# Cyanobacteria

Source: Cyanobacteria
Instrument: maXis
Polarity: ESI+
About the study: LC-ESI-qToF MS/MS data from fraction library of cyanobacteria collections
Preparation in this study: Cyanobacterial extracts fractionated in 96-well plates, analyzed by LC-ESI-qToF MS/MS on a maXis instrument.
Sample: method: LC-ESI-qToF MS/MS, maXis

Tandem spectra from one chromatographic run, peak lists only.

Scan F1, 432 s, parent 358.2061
High, >50%: 315.1614, 243.1569
Mid, 15-50%: 220.9333, 316.1651, 221.1930, 193.0846, 356.2765, 312.1382, 273.1425, 303.3741, 84.0875, 326.9889, 257.1064, 140.0531

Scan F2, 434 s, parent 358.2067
High, >50%: 315.1615
Mid, 15-50%: 243.1611, 333.1641, 244.1565, 220.9376, 355.2906
Low, <15%: 135.0784, 218.1228, 292.9910, 315.6575, 338.3283, 219.1293, 275.1498, 339.3481

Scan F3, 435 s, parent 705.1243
High, >50%: 493.2743, 226.9531, 494.2791, 315.1640, 427.1163, 625.1707
Mid, 15-50%: 703.5229, 626.1677, 403.1832, 702.5176, 426.7751, 296.0106, 236.1478, 199.1104

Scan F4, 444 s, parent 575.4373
High, >50%: 321.1820, 341.2033
Mid, 15-50%: 482.2462, 403.2124, 362.7094, 555.2709, 361.1833, 392.8482, 555.3694, 270.9698, 489.1551, 516.2232, 226.9454, 513.3059

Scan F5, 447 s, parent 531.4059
High, >50%: 226.9508, 529.3163, 484.8289, 172.0859, 278.1764, 334.1772, 499.7110, 325.2037, 309.2379, 445.1533, 161.0515, 295.2177, 420.8638, 528.0075

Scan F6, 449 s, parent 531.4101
High, >50%: 529.3054, 456.2117, 316.2108, 261.0788, 404.1808, 226.9389, 235.1345, 463.1891, 300.9189, 262.9217, 435.0820, 305.0765, 294.9581, 439.6526

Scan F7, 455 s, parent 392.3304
High, >50%: 221.1740
Mid, 15-50%: 374.3051, 250.1746, 236.1614, 290.2072, 192.1348, 375.3067, 220.1644
Low, <15%: 222.1783, 262.1824, 178.1199, 251.1782, 325.2636, 332.2505

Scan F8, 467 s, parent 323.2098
High, >50%: 281.1685, 262.1374, 136.0716, 228.2116, 303.1806, 185.1231, 223.0810, 226.9565, 148.9629, 178.0266, 321.1649, 199.0716, 204.0307, 264.8968

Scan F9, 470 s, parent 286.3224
High, >50%: 267.1617, 220.9335
Mid, 15-50%: 284.3309, 268.2999, 259.7834, 133.8714, 196.1391, 264.1648, 245.9125, 204.7874, 233.9753, 283.9016, 197.0237, 198.1877

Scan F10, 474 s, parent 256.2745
High, >50%: 245.1197, 201.2080, 60.0370, 214.9088, 231.1336, 237.9153, 244.0457, 189.1576, 123.0494, 183.9111, 89.9388, 195.9123, 196.9086, 132.0510

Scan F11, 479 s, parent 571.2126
High, >50%: 317.2066, 473.2582, 318.2086
Mid, 15-50%: 278.9659, 207.1355, 569.3767, 491.2430, 221.1840, 135.0439, 149.1019, 334.8316, 293.0186, 507.2645, 528.8343

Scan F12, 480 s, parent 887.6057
High, >50%: 591.2574, 609.2713
Mid, 15-50%: 550.2412, 574.1973, 571.1789, 610.2635, 792.6227, 590.2677, 549.2239, 132.9883, 216.9162, 571.7538, 668.8989, 846.7233

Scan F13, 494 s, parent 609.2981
High, >50%: 607.3314
Mid, 15-50%: 560.2382, 503.2422, 550.2644, 477.2271, 551.2542, 531.2323, 476.2209, 559.2200, 226.9466, 606.4072
Low, <15%: 493.2250, 581.7423, 511.7855

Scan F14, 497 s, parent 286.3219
High, >50%: 220.9298, 243.2340, 268.3010, 114.0639, 284.3266, 276.1083, 191.9305, 246.1032, 252.1476, 229.0452, 247.2004, 284.0963, 284.2929, 240.1722

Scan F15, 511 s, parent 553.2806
High, >50%: 419.1727, 551.3137, 288.9215
Mid, 15-50%: 352.7180, 380.9267, 441.2841, 339.1507, 437.2673, 534.3783, 276.1247, 332.1819, 418.8751, 447.4314, 456.0616

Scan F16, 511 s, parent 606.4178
High, >50%: 591.2532, 559.2334, 531.2460
Mid, 15-50%: 517.2269, 532.2557, 560.2432, 595.8870, 494.2875, 421.8271, 236.1329, 475.2426, 226.9480, 503.2396, 550.2486

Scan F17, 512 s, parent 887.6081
High, >50%: 609.2765
Mid, 15-50%: 610.2705, 549.2448, 608.2581, 226.9490, 554.2255, 531.2378, 559.2311, 591.2491, 796.7554, 383.1877, 769.5406
Low, <15%: 157.1026, 607.2473

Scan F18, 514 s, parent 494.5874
High, >50%: 288.9191
Mid, 15-50%: 226.9520, 341.6774, 367.1806, 424.9138, 227.9620, 479.3913, 245.2608, 287.8561, 445.1315, 421.1857, 373.2661, 418.1845, 277.2306

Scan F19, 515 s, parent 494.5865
High, >50%: 288.9170, 226.9488
Mid, 15-50%: 492.2434, 158.9626, 221.1518, 356.9102, 245.1165, 383.2247, 135.0435, 362.9211, 424.1795, 329.1693, 446.8069, 382.8702

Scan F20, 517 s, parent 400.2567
High, >50%: 382.3654, 378.1573, 352.6949, 172.9793, 175.0773, 380.1779, 301.1177, 307.9290, 317.1764, 249.0811, 262.1786, 315.1025, 170.1013, 318.9513

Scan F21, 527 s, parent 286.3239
High, >50%: 284.2964, 220.9340
Mid, 15-50%: 267.1266, 284.3247, 238.2510, 236.0318, 179.1435, 90.9745, 127.1503, 184.2113, 243.2386, 192.0958, 218.9380, 174.1228

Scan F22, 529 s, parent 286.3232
High, >50%: 284.3300, 220.9291
Mid, 15-50%: 185.1605, 283.1102, 247.1431, 261.8918, 197.0206, 242.0879, 97.0980, 225.9494, 267.2076, 139.0749, 229.2224, 270.1014

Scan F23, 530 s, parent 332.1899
High, >50%: 263.1340, 135.0509, 252.9952
Mid, 15-50%: 220.9365, 204.0874, 217.1454, 330.1571, 128.9568, 330.2693, 194.9340, 255.0064, 281.9064, 301.0630, 315.1632

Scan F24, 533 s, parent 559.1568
High, >50%: 424.8950, 288.9247
Mid, 15-50%: 410.4629, 220.9251, 437.8008, 555.9793, 543.9366, 354.8862, 488.3278, 539.3644, 305.2498, 288.1908, 330.1214, 519.4935

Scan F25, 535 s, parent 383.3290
High, >50%: 381.2881, 295.1838
Mid, 15-50%: 313.2101, 360.2466, 242.1729, 319.1805, 307.1487, 224.9286, 381.2526, 342.2674, 231.0505, 331.2297, 157.1054, 286.7504

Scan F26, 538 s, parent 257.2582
High, >50%: 159.1347, 219.2113, 201.1890, 153.1248, 121.1036
Mid, 15-50%: 145.1254, 193.0849, 237.2201, 103.0776, 173.1502, 191.1626, 97.0963, 109.0959, 117.0892

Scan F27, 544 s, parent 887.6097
High, >50%: 609.2686
Mid, 15-50%: 591.2675, 610.2663, 549.2480, 608.2596, 226.9518, 466.5473, 550.2466, 592.2642, 531.2287
Low, <15%: 521.2610, 536.2315, 611.2611, 559.1817

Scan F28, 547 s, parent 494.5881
High, >50%: 226.9507, 288.9201
Mid, 15-50%: 177.1138, 147.0930, 322.7306, 195.9243, 277.1771, 201.0588, 258.2008, 490.5899, 235.1366, 282.7689, 334.0487, 289.9173

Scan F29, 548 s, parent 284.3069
High, >50%: 125.0940, 220.9345, 244.1389, 107.0820
Mid, 15-50%: 167.1442, 195.1688, 239.8443, 241.1717, 241.2489, 282.1627, 175.0480, 226.9466, 244.9139, 111.1151

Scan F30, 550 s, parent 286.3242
High, >50%: 284.2942
Mid, 15-50%: 220.9339
Low, <15%: 177.1190, 146.1073, 243.1359, 238.9548, 268.2335, 225.1185, 282.9729, 112.1163, 74.9004, 220.2474, 123.1202, 273.1127

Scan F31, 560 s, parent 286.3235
High, >50%: 220.9288, 284.2934, 268.2987
Mid, 15-50%: 284.3296, 71.9820, 153.1357, 261.2319, 247.7884, 277.7571, 269.3233, 156.0783, 216.9162, 113.0899, 242.8503

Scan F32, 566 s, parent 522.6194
High, >50%: 520.5948, 507.4002, 325.1090, 185.0901, 519.8281, 308.8832, 320.8640, 441.8150, 519.3447, 270.3137, 479.2508, 306.8959, 397.6707, 442.4093

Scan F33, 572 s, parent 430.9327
High, >50%: 226.9507
Mid, 15-50%: 429.3166
Low, <15%: 158.9613, 181.8258, 229.0558, 109.1022, 413.2943, 331.1997, 429.3994, 178.1328, 429.3581, 320.8599, 365.8470, 409.2497

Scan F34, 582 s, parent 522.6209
High, >50%: 388.8486, 239.1485, 339.0984, 474.3218, 320.8703, 519.3326, 184.8855, 271.3161, 384.0320, 402.8591, 262.8524, 520.1130, 270.3184
Mid, 15-50%: 520.5780

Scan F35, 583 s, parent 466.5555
High, >50%: 427.2849, 346.8171, 278.9027, 456.8260, 449.8377, 308.9181, 354.8287, 397.1587, 421.3521, 463.3967, 226.9498, 266.7522, 264.9770, 330.2396

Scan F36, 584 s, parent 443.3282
High, >50%: 205.0778, 188.0506, 441.2980, 441.3647
Mid, 15-50%: 206.0760, 306.8946, 190.0460, 226.9541, 158.9613, 173.0227, 425.9287, 133.0941, 118.8600, 260.2166

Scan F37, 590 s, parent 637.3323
High, >50%: 545.2529, 619.2888, 559.2676
Mid, 15-50%: 546.2523, 430.9127, 226.9495, 362.9245, 560.2722, 620.2843, 587.2584, 574.2443, 573.2458, 514.2359, 634.1574

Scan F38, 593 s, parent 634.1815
High, >50%: 545.2531
Mid, 15-50%: 559.2728, 619.2837, 546.2590, 226.9512, 560.2704, 573.2436, 477.2235, 564.2709, 587.2590, 565.2780, 362.9262
Low, <15%: 485.2336, 487.2109

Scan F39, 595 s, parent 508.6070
High, >50%: 306.8988, 226.9492, 116.1480, 48.9229
Mid, 15-50%: 440.0978, 342.1187, 308.8932, 158.9614, 395.8040, 499.3716, 165.0847, 249.2574, 323.0599, 452.1888

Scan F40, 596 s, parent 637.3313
High, >50%: 362.9257, 226.9520, 430.9167, 545.2535
Mid, 15-50%: 619.2895, 158.9658, 559.2497, 431.9039, 620.3058, 561.2715, 635.4005, 573.2584, 563.2672, 335.2875

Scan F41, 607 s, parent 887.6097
High, >50%: 609.2661, 591.2570
Mid, 15-50%: 610.2643, 608.2556, 226.9503, 549.2465, 592.2581, 559.2275, 531.2371, 548.2330
Low, <15%: 550.2502, 611.2434, 521.2435, 158.9573

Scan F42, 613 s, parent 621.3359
High, >50%: 561.2850, 562.2878
Mid, 15-50%: 146.1159, 460.2223, 473.2450, 619.4478, 593.2695, 505.2308, 474.2565, 519.2610, 448.2231, 534.2511, 619.3973, 594.2616

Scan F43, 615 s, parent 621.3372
High, >50%: 561.2816
Mid, 15-50%: 562.2842, 533.2601
Low, <15%: 589.2863, 362.9326, 593.2795, 226.9458, 461.2382, 562.3773, 619.4178, 487.2538, 286.1957, 534.2614, 235.1336

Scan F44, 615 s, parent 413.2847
High, >50%: 411.4631, 320.1531, 410.4796, 140.9563, 371.1600, 411.3605, 411.3110, 189.0233
Mid, 15-50%: 109.0705, 207.0259, 301.1411, 301.1532

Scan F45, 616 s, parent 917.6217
High, >50%: 621.2728, 226.9502, 639.2799
Mid, 15-50%: 622.2733, 430.9031, 915.6129, 579.2571, 551.2603, 362.9240, 640.2716, 607.2577, 589.2507, 830.5599, 638.2628

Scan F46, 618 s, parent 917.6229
High, >50%: 621.2751
Mid, 15-50%: 622.2712, 639.2753, 226.9501, 640.2898, 551.2711, 566.2528, 623.2833, 579.2686, 589.2358, 580.2598, 606.2502, 638.2830, 565.2507

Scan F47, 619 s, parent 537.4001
High, >50%: 495.2963, 496.3050, 226.9499, 519.3394, 318.8066, 492.5508, 356.8125, 200.9578
Mid, 15-50%: 229.0726, 352.2589, 504.7915, 227.0616, 535.8387, 364.8544

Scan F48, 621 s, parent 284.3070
High, >50%: 116.9754, 206.8293, 243.8850, 111.9775, 244.0964, 259.8928, 266.2784, 184.2007, 193.9267, 267.2929, 269.9680

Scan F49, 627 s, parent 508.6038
High, >50%: 306.8933, 453.7738, 444.1455, 505.3040, 374.7214, 395.2266, 414.7827, 469.1532, 158.9640, 475.2908, 238.9309, 149.1452, 215.9330, 326.3098

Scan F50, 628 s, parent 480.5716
High, >50%: 256.3052, 441.2857, 381.3197, 158.9592, 216.9199, 198.0452, 433.0618, 169.0340, 284.8184, 388.8620, 405.1051, 146.1053, 309.9101, 228.2328

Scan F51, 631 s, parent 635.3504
High, >50%: 362.9272, 226.9514, 430.9111, 561.2835, 563.2961, 158.9639
Mid, 15-50%: 562.2922, 633.4251, 533.2604, 460.2251, 461.2375, 498.9019, 607.2814, 534.2575

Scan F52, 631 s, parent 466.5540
High, >50%: 464.5261, 226.9476, 242.2835, 362.9294, 243.2857
Mid, 15-50%: 214.2497, 463.3985, 445.3883, 333.8424, 449.4090, 151.8876, 401.1010, 230.1040, 220.0975

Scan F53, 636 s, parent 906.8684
High, >50%: 770.8516, 226.9519, 430.9150, 702.8677
Mid, 15-50%: 362.9332, 838.8339, 903.5745, 494.5572, 904.5543, 158.9655, 631.2487, 242.9274, 634.8759, 566.8849

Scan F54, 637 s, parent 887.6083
High, >50%: 609.2712
Mid, 15-50%: 610.2699, 591.2603, 549.2527, 226.9499, 592.2654, 869.5654, 548.2505, 608.2613
Low, <15%: 531.2346, 611.2698, 158.9716, 430.9041, 870.5844

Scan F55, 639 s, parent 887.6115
High, >50%: 609.2681, 610.2805
Mid, 15-50%: 591.2552, 226.9483, 549.2476, 531.2336, 608.2639, 592.2661, 822.6173, 466.5355, 885.5704
Low, <15%: 551.2553, 821.5894, 550.2537

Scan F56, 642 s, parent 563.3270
High, >50%: 362.9250, 158.9630, 535.2766, 430.9158, 226.9496, 436.2550, 433.1984
Mid, 15-50%: 534.2599, 294.9345, 507.2772, 536.2874, 202.1074, 447.2122, 517.2636

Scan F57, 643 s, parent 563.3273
High, >50%: 362.9230, 535.3002, 226.9486
Mid, 15-50%: 158.9629, 430.9168, 535.2716, 294.9313, 536.3013, 433.1962, 560.3771, 461.2383, 466.3713, 362.9739, 561.3884

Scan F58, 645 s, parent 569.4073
High, >50%: 226.9499, 362.9194
Mid, 15-50%: 430.9085, 158.9645, 294.9420, 213.1106, 174.0886, 567.6450, 460.3387, 555.9639, 235.1275, 567.5596, 461.3429
Low, <15%: 514.8300

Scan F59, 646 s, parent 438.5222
High, >50%: 376.8969, 436.2394, 146.1627, 371.1769, 252.8746, 372.1666, 302.1654

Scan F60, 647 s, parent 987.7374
High, >50%: 441.2946, 569.3779
Mid, 15-50%: 570.3879, 442.2992, 226.9514
Low, <15%: 439.2750, 457.2617, 522.5892, 455.2377, 352.9090, 571.4843, 438.5101, 436.1779, 399.2253

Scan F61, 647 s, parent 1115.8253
High, >50%: 569.3792
Mid, 15-50%: 570.3810, 226.9485, 571.3821
Low, <15%: 566.8727, 457.2479, 430.9171, 1097.9041, 464.8174, 1050.2676, 158.9570, 563.2916, 634.8800, 568.9937

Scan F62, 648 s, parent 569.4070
High, >50%: 226.9522, 362.9244
Mid, 15-50%: 430.9128, 294.9375, 158.9633, 431.9148
Low, <15%: 457.2578, 410.4389, 498.8998, 434.8325, 227.9537, 357.1548, 530.9798, 441.2980

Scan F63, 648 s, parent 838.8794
High, >50%: 226.9491
Mid, 15-50%: 566.8875, 634.8814, 158.9595, 430.9138, 294.9374, 702.8612
Low, <15%: 362.9255, 531.1770, 569.3676, 568.8930, 790.0446, 836.6467, 149.9193

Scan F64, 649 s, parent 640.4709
High, >50%: 569.3859, 570.3795
Mid, 15-50%: 571.3859, 457.2578, 637.3646, 226.9485
Low, <15%: 434.7411, 345.1268, 176.1436, 573.3944, 606.8769, 371.1738, 638.6182, 638.3771

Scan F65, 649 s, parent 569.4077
High, >50%: 226.9518, 362.9266, 430.9126, 294.9382
Mid, 15-50%: 457.2512, 158.9650, 566.6160
Low, <15%: 227.9474, 362.9643, 364.9254, 502.8674, 539.9790, 109.1063, 567.6185

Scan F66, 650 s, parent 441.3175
High, >50%: 438.5012, 439.5051, 226.9571
Mid, 15-50%: 306.8945, 298.1451, 375.2608, 393.2148, 408.3160, 361.7317, 376.7274, 357.1468, 370.8551, 166.1402, 285.0466

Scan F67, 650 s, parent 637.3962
High, >50%: 569.3786, 226.9487
Mid, 15-50%: 570.3826, 430.9134, 362.9211, 158.9634, 571.3807, 457.2615
Low, <15%: 431.2160, 384.2556, 322.8241, 132.9909, 294.9409, 348.7817

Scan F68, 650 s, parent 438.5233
High, >50%: 280.2914, 300.9976, 354.7322, 435.7663, 415.2916, 396.4025, 296.2338, 304.8776, 208.1080

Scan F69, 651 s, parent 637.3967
High, >50%: 569.3778
Mid, 15-50%: 570.3826, 226.9495, 362.9333, 158.9630, 635.3159, 561.2825, 283.2579, 635.4813, 571.3950, 634.4539
Low, <15%: 635.3578, 430.9075, 243.1735

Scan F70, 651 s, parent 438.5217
High, >50%: 185.8901, 226.9481, 318.2554, 190.0105, 230.9921, 147.1221, 242.2878, 252.8685, 158.9664, 234.9995, 215.2576, 315.1579, 347.7859, 249.1757

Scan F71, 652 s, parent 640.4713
High, >50%: 569.3793
Mid, 15-50%: 570.3843, 571.3797
Low, <15%: 457.2434, 226.9447, 637.3624, 430.9097, 507.1514, 200.9597, 637.1055, 638.3772, 411.2277, 608.3984, 441.2897

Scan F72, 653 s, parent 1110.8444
High, >50%: 569.3771
Mid, 15-50%: 570.3817, 430.9095, 362.9279, 226.9504
Low, <15%: 906.8215, 294.9461, 457.8345, 563.3011, 431.9021, 932.5372, 974.8527, 226.9017, 871.5140

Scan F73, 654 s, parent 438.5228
High, >50%: 315.1522, 371.1524, 402.9636
Mid, 15-50%: 425.3537, 400.0561, 412.8365, 421.7203, 177.1086, 196.1306, 434.3001, 412.2381, 155.1052, 291.3649, 351.2202

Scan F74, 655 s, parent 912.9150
High, >50%: 494.5653, 621.2658, 639.2791
Mid, 15-50%: 910.5535, 495.5660, 638.2726, 909.5563, 551.2551, 226.9509, 362.9240, 622.2645, 589.2279
Low, <15%: 607.2518, 561.2372

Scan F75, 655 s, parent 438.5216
High, >50%: 185.8850, 316.1751, 236.9967, 371.1483, 258.7712, 319.9627, 214.2605, 379.2200, 315.1562, 436.7812, 301.0463, 73.9134, 436.2822, 366.2054

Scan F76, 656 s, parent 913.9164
High, >50%: 621.2734, 494.5659, 639.2794
Mid, 15-50%: 622.2762, 579.2627, 495.5652, 638.2699, 551.2676, 640.2839, 607.2473, 552.2698, 565.2404, 580.2712
Low, <15%: 566.2469

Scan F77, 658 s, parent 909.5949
High, >50%: 494.5663, 226.9480
Mid, 15-50%: 495.5681, 631.2448, 628.2393, 430.9059, 587.2648
Low, <15%: 441.3051, 537.2162, 582.2089, 632.2437, 583.2280, 613.2364, 362.9260

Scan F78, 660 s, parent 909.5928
High, >50%: 494.5627
Mid, 15-50%: 226.9497, 495.5630, 362.9254, 906.5403, 631.2506
Low, <15%: 770.8505, 634.8815, 430.9104, 702.8635, 632.2554, 905.5367, 498.9074, 566.8833

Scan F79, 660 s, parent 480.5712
High, >50%: 441.2964
Mid, 15-50%: 442.3013
Low, <15%: 293.9017, 382.4081, 395.0480, 441.4462, 254.1329, 256.2665, 445.3118, 111.1029, 425.2555, 242.9190, 435.3712, 443.2928

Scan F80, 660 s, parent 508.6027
High, >50%: 441.2915
Mid, 15-50%: 226.9573
Low, <15%: 441.1758, 320.8813, 412.8044, 272.3308, 505.3157, 220.7709, 242.9252, 256.2999, 414.7769, 449.7794, 266.2815, 309.8920

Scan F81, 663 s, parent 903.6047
High, >50%: 226.9500
Mid, 15-50%: 627.2390, 628.2463, 606.2773, 520.2388, 591.2618, 702.8699, 519.2464, 362.9285, 158.9628, 581.2228, 626.2394, 587.2712, 607.2830

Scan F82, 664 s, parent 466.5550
High, >50%: 354.9674, 158.9601, 226.9498, 464.4732, 294.1640, 214.2479, 383.2953, 243.2838, 270.3148, 450.0826, 221.9758, 275.1624, 169.1136, 400.2030

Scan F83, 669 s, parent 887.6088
High, >50%: 609.2675, 591.2608
Mid, 15-50%: 610.2704, 466.5312, 592.2625, 608.2611, 549.2470, 226.9526, 611.2654
Low, <15%: 467.5333, 559.2242, 550.2527, 551.2600, 503.2386

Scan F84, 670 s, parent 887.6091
High, >50%: 609.2706, 591.2597
Mid, 15-50%: 549.2477, 610.2702, 608.2605, 226.9516, 466.5343, 592.2600, 531.2338
Low, <15%: 611.2773, 869.5563, 559.2370, 467.5349, 550.2543

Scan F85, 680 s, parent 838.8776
High, >50%: 227.0024
Mid, 15-50%: 567.0177, 703.0209, 159.0031, 363.0099, 568.0212
Low, <15%: 635.0234, 498.9974, 431.0033, 228.0030, 295.0111, 214.1055, 771.0236, 782.4049

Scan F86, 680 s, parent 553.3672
High, >50%: 497.3907
Mid, 15-50%: 498.3930
Low, <15%: 441.3089, 268.9027, 550.7433, 550.7755, 441.3926, 499.3953, 326.8596, 551.4777, 393.8898, 443.3115, 137.1676, 293.2772

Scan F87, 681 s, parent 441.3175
High, >50%: 439.5069, 438.5059
Mid, 15-50%: 158.9671, 436.3579, 438.2552, 439.2894, 273.7067, 373.1531
Low, <15%: 242.2876, 202.8560, 303.9271, 439.8074, 238.9069, 436.1251

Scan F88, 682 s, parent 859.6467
High, >50%: 441.2968
Mid, 15-50%: 226.9532, 158.9646, 315.1641, 442.2927
Low, <15%: 443.3043, 243.9480, 438.5031, 592.8030, 583.8619, 409.1383, 179.8777, 576.2207, 452.9910

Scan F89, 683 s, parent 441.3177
High, >50%: 438.5043, 439.5077
Low, <15%: 226.9475, 333.0680, 371.8142, 275.2823, 284.2966, 325.2715, 204.8675, 371.1540, 347.3189, 372.8781, 407.2190, 437.4551

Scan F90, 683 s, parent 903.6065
High, >50%: 226.9509
Mid, 15-50%: 627.2337, 362.9266, 629.2321, 565.2468, 567.2224, 631.2552, 628.2380, 625.2626, 575.2617, 770.8728, 606.2874, 587.2656
Low, <15%: 634.8739

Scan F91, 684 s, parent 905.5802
High, >50%: 226.9486, 631.2549
Mid, 15-50%: 568.2160, 627.2313, 628.2310, 903.5659, 362.9250, 537.2261, 632.2529, 626.2238, 430.9105, 587.2643, 634.8831, 581.2119
